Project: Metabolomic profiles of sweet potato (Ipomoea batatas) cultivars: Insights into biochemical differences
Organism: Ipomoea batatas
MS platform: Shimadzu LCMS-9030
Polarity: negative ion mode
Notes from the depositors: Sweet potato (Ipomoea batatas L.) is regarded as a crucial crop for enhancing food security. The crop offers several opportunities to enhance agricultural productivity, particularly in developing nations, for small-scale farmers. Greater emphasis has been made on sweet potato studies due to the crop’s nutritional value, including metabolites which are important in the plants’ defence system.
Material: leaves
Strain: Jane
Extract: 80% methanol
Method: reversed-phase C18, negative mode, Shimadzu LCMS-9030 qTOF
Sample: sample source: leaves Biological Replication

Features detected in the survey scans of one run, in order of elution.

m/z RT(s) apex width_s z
657.3681 438 3.4e3 5 1
579.4107 438 1.5e3 1 -
423.1477 438 1.2e3 5 -
495.1330 438 1.2e3 5 -
563.1198 438 8.8e2 3 -
464.1513 438 3.0e3 6 -
425.2704 438 2.4e3 5 -
278.2207 438 2.3e3 8 -
248.9604 438 2.3e3 4 -
923.5241 438 1.7e3 3 -
533.2895 438 1.6e3 7 -
561.1237 438 1.6e3 4 -
536.3890 438 1.1e3 4 -
180.9731 438 1.0e3 3 -
685.4838 438 1.0e3 10 -
599.4112 438 9.0e2 8 -
738.5096 438 1.9e3 5 -
422.2307 438 1.5e3 8 -
422.1422 438 1.4e3 5 -
457.3727 438 1.1e3 6 -
406.1458 439 2.2e3 10 -
696.3713 439 1.7e3 5 1
445.1307 439 1.6e3 4 -
323.1895 439 1.5e3 3 -
452.9234 439 1.0e3 4 -
535.3862 439 2.5e3 5 -
475.2629 439 2.0e3 5 -
442.2563 439 1.3e3 7 -
636.3708 439 1.1e3 4 -
595.1549 439 1.1e3 3 -
576.3322 439 1.0e3 5 -
810.5029 439 9.5e2 6 -
397.1188 439 2.7e3 8 -
493.1360 439 2.4e3 5 -
194.9222 439 9.6e2 3 -
580.1965 439 9.5e2 2 -
375.1485 439 2.5e3 4 -
465.1538 439 1.2e3 5 -
654.3608 439 1.2e3 4 -
507.2354 439 1.1e3 4 -
328.9037 439 1.0e3 4 -
680.2416 439 9.9e2 4 -
612.2537 439 1.9e3 4 -
476.4828 439 1.1e3 2 3
739.5133 439 9.9e2 9 -
579.4109 440 1.7e3 2 -
540.3314 440 1.6e3 7 -
407.1484 440 9.8e2 11 -
569.2115 440 9.7e2 5 -
144.9230 440 2.5e3 11 -
477.8410 440 8.8e2 4 -
501.2245 440 3.1e3 6 1
485.2793 440 2.9e3 6 1
596.4507 440 1.0e3 3 -
596.4085 440 1.1e3 2 -
399.1165 440 1.0e3 8 -
595.4336 441 3.1e3 6 -
377.2492 441 1.2e3 4 -
477.1343 441 1.2e3 1 3
809.4992 441 1.7e3 6 -
477.0616 441 1.3e3 3 -
477.2129 441 9.6e2 3 -
393.1376 441 9.0e2 5 -
579.1404 441 1.3e3 2 -
445.5902 441 1.2e3 2 -
580.1761 441 1.2e3 3 -
575.2607 441 1.0e3 5 -
445.6772 441 1.9e3 1 -
477.8685 441 9.9e2 3 -
945.5079 441 9.9e2 7 -
506.3261 441 2.6e3 5 -
445.9189 441 1.8e3 2 -
476.5110 441 1.8e3 2 -
946.4920 441 1.1e3 4 -
446.1133 441 9.5e2 2 -
581.2108 442 3.3e3 3 1
477.4031 442 2.4e3 2 -
482.1178 442 1.7e3 2 -
446.3249 442 1.4e3 6 -
595.1877 442 1.4e3 2 -
596.1609 442 1.2e3 2 -
938.4564 442 9.0e2 4 -
944.5021 442 2.0e3 6 -
136.8916 442 1.5e3 10 -
481.5461 442 1.1e3 6 -
476.1539 442 1.5e3 3 3
482.0102 442 1.3e3 4 -
529.3064 442 1.1e3 11 -
482.8015 442 1.1e3 6 -
446.0753 442 2.2e3 4 -
528.1599 442 2.0e3 5 1
503.1953 442 1.8e3 5 1
446.5469 442 1.4e3 12 -
509.2799 442 1.0e3 6 -
476.7324 442 9.4e2 1 -
134.8943 443 3.1e3 11 -
649.1982 443 1.5e3 4 -
446.6475 443 1.5e3 13 2
447.0688 443 1.3e3 13 -
578.2077 443 9.4e2 8 -
607.2005 443 8.9e2 9 -
617.2337 443 2.3e3 5 -
445.6052 443 1.7e3 3 -
445.8063 443 1.5e3 3 -
635.1920 443 9.4e2 5 -
476.4023 443 3.3e3 2 -
446.7463 443 2.2e3 3 -
446.6725 443 2.1e3 14 3
446.4946 443 2.0e3 8 -
595.1680 443 2.0e3 3 -
477.1743 443 1.9e3 1 -
586.1621 443 1.4e3 13 -
880.4851 443 1.1e3 13 -
838.4879 443 1.1e3 36 -
445.8747 443 2.2e3 3 -
445.5466 443 2.1e3 5 -
446.7214 443 2.1e3 6 -
599.1709 443 1.9e3 5 -
482.0192 443 1.8e3 2 -
446.6984 443 1.7e3 13 2
446.4469 443 1.4e3 4 -
447.6682 443 1.3e3 3 -
492.0919 443 1.1e3 8 -
447.5235 443 9.8e2 5 -
477.7625 443 9.5e2 3 -
481.5770 443 9.1e2 2 -
448.2456 444 3.2e3 14 -
482.4071 444 2.4e3 1 -
445.7614 444 2.4e3 6 -
446.0240 444 2.2e3 2 2
445.5096 444 2.0e3 1 -
446.5717 444 1.7e3 14 -
481.9023 444 1.5e3 2 -
446.1721 444 1.5e3 7 -
481.4940 444 1.5e3 6 -
446.8364 444 1.4e3 13 3
600.1649 444 1.4e3 6 -
446.0027 444 1.3e3 3 -
446.8672 444 1.2e3 10 3
980.5273 444 1.2e3 5 -
481.7103 444 1.1e3 3 -
446.8950 444 1.1e3 9 -
446.4678 444 1.0e3 2 -
446.9713 444 9.9e2 13 -
481.8449 444 9.6e2 2 -
446.3740 444 2.5e3 10 -
446.7740 444 2.0e3 11 -
595.1793 444 1.7e3 1 1
481.5215 444 1.6e3 2 -
555.3998 444 1.6e3 3 -
543.1678 444 1.5e3 9 -
481.4396 444 1.4e3 3 -
585.1552 444 1.3e3 6 -
551.2525 444 1.0e3 6 -
482.1373 444 9.7e2 4 -
481.2148 444 9.2e2 4 -
446.3445 444 2.8e3 6 -
446.6260 444 1.8e3 11 2
446.5999 444 1.8e3 14 -
445.7109 444 1.7e3 6 -
566.1351 444 1.6e3 6 -
481.7253 444 1.5e3 2 -
446.1446 444 1.5e3 3 -
915.4962 444 1.4e3 6 1
580.1319 444 1.2e3 6 -
447.5810 444 1.1e3 5 3
482.7771 444 1.0e3 5 -
482.8563 444 8.8e2 7 -
963.5239 444 2.2e3 6 1
879.4820 444 2.2e3 12 -
278.1611 444 1.7e3 4 -
959.5498 444 1.4e3 4 -
477.3951 444 1.3e3 4 -
445.6198 444 1.3e3 5 -
482.7217 444 1.2e3 4 -
445.6980 444 1.0e3 3 -
595.4177 444 2.3e3 12 -
446.8038 444 1.7e3 14 -
579.1900 444 1.6e3 2 -
482.1895 444 1.6e3 2 -
481.8740 444 1.5e3 2 -
446.0508 444 1.5e3 2 -
481.8009 444 1.4e3 3 -
445.9894 444 1.3e3 5 -
481.9845 444 1.2e3 2 -
482.8297 444 1.2e3 3 3
482.7495 444 1.2e3 6 -
446.9411 444 1.1e3 1 -
447.6095 444 1.0e3 14 -
555.5322 445 3.0e3 3 -
555.8181 445 2.2e3 1 -
556.0667 445 1.8e3 2 -
482.6748 445 1.1e3 7 -
597.1760 445 9.9e2 3 -
481.4604 445 9.5e2 7 -
447.3735 445 9.2e2 4 -
555.6786 445 9.0e2 2 -
445.5740 445 1.9e3 6 -
958.5448 445 1.9e3 5 -
595.1688 445 1.4e3 3 -
